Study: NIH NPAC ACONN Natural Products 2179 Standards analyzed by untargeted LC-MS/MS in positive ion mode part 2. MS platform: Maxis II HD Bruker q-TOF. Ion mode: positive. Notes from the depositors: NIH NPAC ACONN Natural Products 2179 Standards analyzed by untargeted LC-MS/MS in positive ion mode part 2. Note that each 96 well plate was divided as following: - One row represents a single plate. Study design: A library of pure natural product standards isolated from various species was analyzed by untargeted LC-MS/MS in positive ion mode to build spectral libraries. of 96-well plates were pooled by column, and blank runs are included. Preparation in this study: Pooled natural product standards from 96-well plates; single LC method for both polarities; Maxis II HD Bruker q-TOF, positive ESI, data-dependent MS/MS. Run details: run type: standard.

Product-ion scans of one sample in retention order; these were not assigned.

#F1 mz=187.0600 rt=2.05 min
strong (>30%): 85.026 113.024
medium (5-30%): 77.941 78.013 90.945 97.004 104.019 108.012 112.009 115.998 116.965 122.957 123.026 124.002 127.991 136.996 143.932 148.986 153.914 155.029 156.966 158.916 168.935 171.907 173.015 174.984 176.966 183.023
weak (<5%): 83.011 110.993 118.905 119.902 139.957 160.952 169.945 173.050

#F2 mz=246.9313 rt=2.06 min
strong (>30%): 143.012 153.895 159.008 168.917 171.906 186.929 187.001
medium (5-30%): 90.903 108.914 109.977 113.023 123.006 125.002 143.983 154.895 168.992 189.915 204.937
weak (<5%): 73.967 77.038 78.012 95.010 97.008 99.005 105.032 107.003 111.031 127.992 145.989 166.994 171.878 173.910 188.006 191.050 191.911 207.932

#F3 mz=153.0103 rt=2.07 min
strong (>30%): 97.007
medium (5-30%): 78.996 79.022 90.978 101.014 104.995 106.973 110.018 118.017 123.007 140.980 141.016 141.987
weak (<5%): 88.969 88.990 91.000 92.011 95.028 100.005 108.983 109.011 113.996 118.984 120.986 122.968 123.978 124.995 126.999 132.013 135.050 137.072 137.916 138.999 139.052 142.998 150.963

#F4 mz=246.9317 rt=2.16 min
strong (>30%): 143.013 153.893 159.007 168.916 171.904 186.928 187.003 189.915
medium (5-30%): 90.902 108.916 125.001 140.995 143.985 157.009 168.989 204.935 207.077
weak (<5%): 105.031 107.089 109.978 139.007 141.071 142.018 148.999 158.096 161.011 171.982 173.902 185.014 191.908 201.024 201.100 205.010 224.957 229.037 231.071

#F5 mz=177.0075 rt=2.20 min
strong (>30%): 95.009 96.007 104.014
medium (5-30%): 86.004 86.994 87.994 97.005 105.012 108.996 116.008 117.005 118.001 125.010 126.009 147.006
weak (<5%): 71.008 76.998 77.993 91.056 99.008 100.075 103.939 107.004 107.995 118.992 127.007 137.005 138.129 138.963 146.007 156.976 158.013 174.984

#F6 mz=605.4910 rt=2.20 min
strong (>30%): 152.948 170.957 545.491
medium (5-30%): 150.949 153.952 154.945 155.933 168.962 171.963 172.958 173.946 188.969 247.941 433.943 536.489 544.487 544.985 545.990 565.966 566.477 566.504 566.963 575.491
weak (<5%): 95.009 118.090 120.958 153.994 168.987 259.931 319.935 321.918 330.018 491.483 545.145 546.488 574.494

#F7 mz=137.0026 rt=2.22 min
strong (>30%): 86.003 86.993 95.008 96.000 104.015
medium (5-30%): 71.012 74.967 77.003 77.986 87.999 102.944 107.000 116.007 118.002 125.008
weak (<5%): 70.988 79.021 84.959 86.923 86.944 87.926 96.999 100.868 101.008 103.986 105.010 105.966 109.086 109.983 116.085 118.991 120.958 123.952 134.922

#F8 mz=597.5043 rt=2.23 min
strong (>30%): 519.496 528.496
medium (5-30%): 95.011 103.038 136.972 154.988 172.998 254.071 254.965 266.929 283.093 341.935 360.973 395.488 442.484 453.963 454.935 472.484 490.074 498.501 507.498 508.004 519.728 519.989 528.999 529.501 537.504 545.945 565.965
weak (<5%): 76.970 137.973 152.947 185.951 264.936 334.051 538.009

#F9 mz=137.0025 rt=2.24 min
strong (>30%): 86.993 95.010 95.999 104.015
medium (5-30%): 77.987 86.002 87.996 96.995 116.005
weak (<5%): 73.977 76.993 78.999 84.956 85.900 87.101 87.982 88.913 90.978 97.049 98.001 98.988 102.952 105.005 106.998 108.015 108.134 109.982 110.988 113.022 116.128 117.008 117.975 120.964 123.990 125.013 126.010

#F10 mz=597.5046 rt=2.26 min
strong (>30%): 519.495 528.497 529.003
medium (5-30%): 95.010 136.973 154.984 173.001 175.989 306.071 433.922 439.079 442.492 451.503 453.001 453.945 498.494 499.003 507.502 520.503 529.501 537.499 545.482 565.960 566.944
weak (<5%): 93.070 135.082 190.051 216.981 244.008 247.928 291.108 299.917 460.494 491.958 519.694 545.960

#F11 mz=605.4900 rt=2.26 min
strong (>30%): 152.949 170.957 536.492 545.489
medium (5-30%): 78.945 95.005 123.991 149.011 150.951 153.991 154.943 154.992 155.937 167.030 168.958 171.959 188.968 210.936 212.927 252.862 319.936 321.927 337.100 395.720 431.955 453.949 489.480 544.165 544.483 545.991 546.486 565.837 565.968 566.480 566.994 575.489

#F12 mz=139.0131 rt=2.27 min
strong (>30%): 78.996 97.007
medium (5-30%): 77.987 79.021 80.993 88.990 95.010 100.002 101.000 110.009 118.018
weak (<5%): 70.979 78.020 79.976 80.023 85.960 86.996 87.995 88.963 92.987 97.992 99.005 104.016 104.946 104.987 107.005 118.983 120.992 122.952 123.977 124.964 125.000

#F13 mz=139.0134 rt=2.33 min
strong (>30%): 78.995 97.007
medium (5-30%): 88.993 93.986 101.998 106.013 110.010 118.019 122.971 125.964 127.004
weak (<5%): 79.021 86.993 88.002 88.962 90.949 98.117 98.984 99.000 103.948 104.994 106.955 106.992 115.016 118.000 119.009 122.944 123.974 124.966 135.950

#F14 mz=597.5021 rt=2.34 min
strong (>30%): 528.502
medium (5-30%): 136.972 152.950 154.985 172.995 175.990 320.912 395.481 431.953 451.485 498.504 507.502 519.496 519.993 528.727 528.997 529.501 537.477 545.956 565.980 566.961
weak (<5%): 93.018 201.058 245.934 250.904 314.142 337.156 361.041 361.091 364.902 412.041 450.175 468.161 477.015 546.495 563.962

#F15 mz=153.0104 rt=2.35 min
strong (>30%): 78.997 97.008
medium (5-30%): 74.930 79.023 90.980 96.981 101.013 104.995 106.973 107.945 108.991 109.009 110.020 118.017 122.966 123.006 124.007 138.959 138.999 140.980 141.013 141.988 143.975 150.952
weak (<5%): 93.986 104.901 107.914 111.024 116.907 118.928 123.961 123.975 124.982 132.012 140.960 150.929

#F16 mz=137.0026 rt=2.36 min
strong (>30%): 86.993 95.009 95.999 104.015
medium (5-30%): 77.989 85.989 86.004 94.967 96.996 101.001 116.005 120.960 125.010
weak (<5%): 71.008 74.974 77.969 78.028 88.954 91.987 93.983 94.985 95.064 98.983 100.937 102.954 106.010 106.999 116.997 117.999 118.945 119.988 123.975 134.921

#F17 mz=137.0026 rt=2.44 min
strong (>30%): 86.993 95.010 95.999 104.013
medium (5-30%): 77.987 86.003 87.999 97.006 109.991 116.006 125.012
weak (<5%): 76.988 78.012 78.990 79.022 80.010 81.065 84.960 87.929 88.969 90.950 96.985 99.004 100.986 102.958 105.013 108.010 108.976 108.994 109.974 118.994 127.006

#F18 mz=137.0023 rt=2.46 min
strong (>30%): 77.987 86.006 86.992 95.010 95.999 104.014
medium (5-30%): 76.998 100.989 102.953 116.006 125.011
weak (<5%): 69.980 78.992 81.991 87.028 87.048 87.082 87.928 87.998 97.090 99.004 99.113 105.002 107.989 109.987 111.004 118.001 120.999

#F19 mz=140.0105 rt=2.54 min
strong (>30%): 97.008 110.009
medium (5-30%): 78.996 88.988 96.010 98.986 99.004 99.975 104.955 106.011 107.946 108.990 109.977 111.016 117.010 118.021 118.995 122.951 123.992 125.001 125.973 126.996
weak (<5%): 124.964

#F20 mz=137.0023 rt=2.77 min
strong (>30%): 86.993 95.009 95.999 104.015
medium (5-30%): 77.987 86.003 97.002 102.953 116.005
weak (<5%): 74.007 74.975 75.019 76.998 78.012 78.041 78.992 80.012 85.983 87.998 88.862 92.047 96.025 96.981 98.000 99.086 99.997 100.942 105.001 106.011 109.010 113.024 116.995 117.994 120.963 125.009 126.008

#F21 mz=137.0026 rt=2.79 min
strong (>30%): 86.993 95.009 95.999 104.014
medium (5-30%): 76.998 77.988 86.004 94.989 116.006
weak (<5%): 69.986 70.983 71.952 77.970 78.011 79.020 80.014 87.927 87.996 89.041 90.968 97.004 97.076 100.981 101.002 102.952 105.009 107.992 108.015 109.988 116.038 118.994 120.961 125.011 126.011

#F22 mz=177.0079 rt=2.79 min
strong (>30%): 95.009 96.007 104.014
medium (5-30%): 76.997 77.990 86.003 86.996 97.005 105.013 108.995 116.005 117.004 118.000 125.011 126.010 147.007
weak (<5%): 85.885 87.929 87.997 95.103 97.996 102.952 106.013 107.002 116.102 125.985 127.008 136.961 138.002 146.008 174.980

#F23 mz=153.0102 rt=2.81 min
strong (>30%): 97.007
medium (5-30%): 78.997 79.020 90.981 101.013 104.961 104.995 109.008 110.018 118.016 122.944 122.971 123.004 140.981 141.015
weak (<5%): 72.923 74.937 92.059 92.979 100.012 100.944 106.966 108.078 108.989 120.937 123.976 125.004 126.926 131.049 132.019 136.919 137.021 138.965 138.998 143.022 143.983

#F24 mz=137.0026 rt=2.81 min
strong (>30%): 77.987 86.993 95.009 95.999 104.014
medium (5-30%): 86.004 97.003 100.002 105.008 109.009 116.007 117.001
weak (<5%): 72.939 72.991 73.984 77.900 78.016 79.024 85.877 87.991 94.966 95.954 99.003 99.981 102.953 106.013 107.004 108.977 109.997 120.001 125.009

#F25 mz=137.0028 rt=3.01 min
strong (>30%): 86.992 95.009 95.999 104.014
medium (5-30%): 77.989 86.001 87.994 105.009 109.991 116.005 116.999 117.998 125.011
weak (<5%): 71.007 72.939 78.975 86.033 87.927 89.937 90.948 95.066 97.006 100.936 100.990 102.953 108.010 108.977 108.995 113.019 118.948 134.939

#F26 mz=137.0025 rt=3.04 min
strong (>30%): 86.994 95.009 95.998 104.014
medium (5-30%): 76.998 77.987 86.004 87.928 97.003 116.006 125.012
weak (<5%): 73.977 78.987 86.114 87.109 89.015 94.113 94.977 95.947 95.967 97.999 99.985 101.997 102.956 105.005 107.002 108.011 116.978 126.000 127.001 129.011

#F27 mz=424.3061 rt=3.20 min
strong (>30%): 158.118
medium (5-30%): 72.081 84.078 87.044 98.097 116.071
weak (<5%): 72.064 77.061 83.052 84.012 88.075 95.049 95.090 99.103 100.075 109.066 113.061 114.095 116.108 134.980 143.083 145.104 159.121 163.114 195.117 220.066 224.143 225.175 243.075 287.123 305.126 339.187 347.187 357.267 364.150 424.305

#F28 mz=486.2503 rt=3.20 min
strong (>30%): 222.077 426.230 444.238 486.251
medium (5-30%): 163.152 178.051 191.058 204.066 205.072 205.156 216.066 223.080 249.043 256.102 260.091 274.109 408.215 427.231 445.241
weak (<5%): 95.084 107.084 133.100 135.078 135.119 145.099 161.061 163.112 175.153 178.033 187.075 230.081 244.096 275.111 288.126 384.225 468.243

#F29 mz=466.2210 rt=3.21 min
strong (>30%): 466.222
medium (5-30%): 123.044 137.023 145.103 158.118 169.053 387.216
weak (<5%): 98.095 107.086 119.088 122.106 124.049 130.086 133.105 134.104 137.055 147.120 163.036 163.073 170.047 172.074 181.041 187.150 189.041 189.165 197.126 200.066 207.176 236.211 347.184 388.224 406.171 407.161 407.183 419.890 461.210

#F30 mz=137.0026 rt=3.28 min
strong (>30%): 86.993 95.009 95.999 104.015
medium (5-30%): 77.988 86.003 87.992 105.008 116.006 120.967 125.009
weak (<5%): 69.989 70.941 76.998 78.987 87.057 88.008 88.036 91.048 95.032 95.059 95.123 96.989 100.989 102.000 102.952 104.061 108.018 108.993 116.995
